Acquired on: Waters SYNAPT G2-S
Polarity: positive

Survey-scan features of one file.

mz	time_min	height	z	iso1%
231.121	7.90	1.9e2	-	-
141.984	7.96	1.5e3	-	-
161.132	7.96	1.3e3	-	-
159.117	7.96	1.3e3	-	-
147.117	7.96	1.3e3	-	-
317.208	7.96	8.0e2	-	-
117.960	7.96	7.3e2	-	-
186.185	7.96	5.4e2	-	-
165.992	7.96	5.0e2	-	-
141.071	7.96	4.8e2	-	-
140.995	7.96	3.9e2	-	-
317.122	7.96	3.7e2	-	-
191.180	7.96	3.7e2	-	-
337.199	7.96	2.6e2	-	-
133.975	7.96	2.0e2	-	-
215.088	7.96	1.9e2	-	-
253.141	8.04	5.8e2	-	-
149.061	8.04	5.3e2	-	-
315.157	8.04	4.0e2	-	-
351.214	8.10	7.5e2	-	-
339.192	8.10	2.8e2	-	-
375.212	8.18	7.0e2	-	-
295.225	8.18	5.9e2	-	-
367.245	8.18	5.1e2	-	-
305.211	8.18	3.2e2	-	-
268.300	8.18	2.7e2	-	-
286.310	8.23	7.0e2	-	-
319.223	8.23	5.0e2	-	-
321.203	8.29	1.2e3	-	-
301.139	8.29	9.4e2	-	-
436.343	8.29	7.4e2	-	-
325.198	8.29	5.5e2	-	-
383.184	8.29	4.2e2	-	-
331.206	8.29	2.5e2	-	-
337.321	8.29	2.5e2	-	-
249.147	8.29	2.3e2	-	-
124.965	8.37	1.2e3	-	-
359.199	8.37	3.7e2	-	-
216.128	8.37	1.8e2	-	-
100.510	8.43	4.3e2	-	-
317.136	8.43	3.9e2	-	-
193.133	8.43	3.7e2	-	-
365.230	8.43	2.3e2	-	-
141.067	8.51	2.3e2	-	-
263.198	8.56	9.1e2	-	-
105.034	8.56	8.5e2	-	-
383.310	8.56	6.6e2	-	-
379.245	8.56	4.7e2	-	-
174.087	8.56	3.7e2	-	-
132.080	8.56	1.7e2	-	-
473.306	8.64	5.7e2	-	-
395.240	8.64	4.4e2	-	-
322.866	8.64	2.4e2	-	-
317.208	8.70	8.7e2	-	-
219.175	8.70	6.2e2	-	-
277.214	8.76	1.4e3	-	-
241.217	8.76	6.6e2	-	-
508.383	8.76	5.9e2	-	-
351.154	8.76	5.5e2	-	-
320.861	8.76	3.5e2	-	-
174.091	8.84	3.3e2	-	-
258.822	8.84	2.9e2	-	-
295.189	8.89	1.0e3	-	-
349.234	8.89	9.0e2	-	-
319.225	8.89	5.4e2	-	-
107.060	8.89	2.4e2	-	-
270.977	8.89	2.3e2	-	-
257.099	8.89	1.9e2	-	-
345.237	8.97	1.1e3	-	-
550.430	9.03	1.6e3	1	46
343.223	9.03	6.1e2	-	-
391.222	9.03	5.8e2	-	-
346.787	9.11	4.2e2	-	-
339.158	9.11	3.1e2	-	-
263.159	9.11	2.7e2	-	-
376.318	9.17	1.4e3	-	-
313.236	9.17	6.8e2	-	-
315.187	9.17	4.5e2	-	-
350.267	9.17	3.7e2	-	-
305.158	9.17	3.1e2	-	-
187.126	9.23	1.3e3	-	-
307.224	9.23	6.0e2	-	-
721.506	9.23	3.7e2	-	-
244.845	9.23	3.7e2	-	-
241.175	9.23	2.8e2	-	-
164.930	9.23	2.1e2	-	-
517.371	9.31	1.3e3	-	-
151.097	9.31	8.9e2	-	-
605.549	9.31	6.9e2	-	-
136.048	9.31	6.8e2	-	-
220.111	9.31	6.6e2	-	-
321.239	9.31	6.0e2	-	-
361.147	9.31	5.4e2	-	-
677.479	9.31	5.1e2	-	-
389.263	9.31	4.9e2	-	-
235.206	9.31	4.9e2	-	-
343.171	9.31	4.3e2	-	-
456.838	9.31	3.8e2	-	-
262.113	9.31	3.5e2	-	-
193.133	9.31	3.4e2	-	-
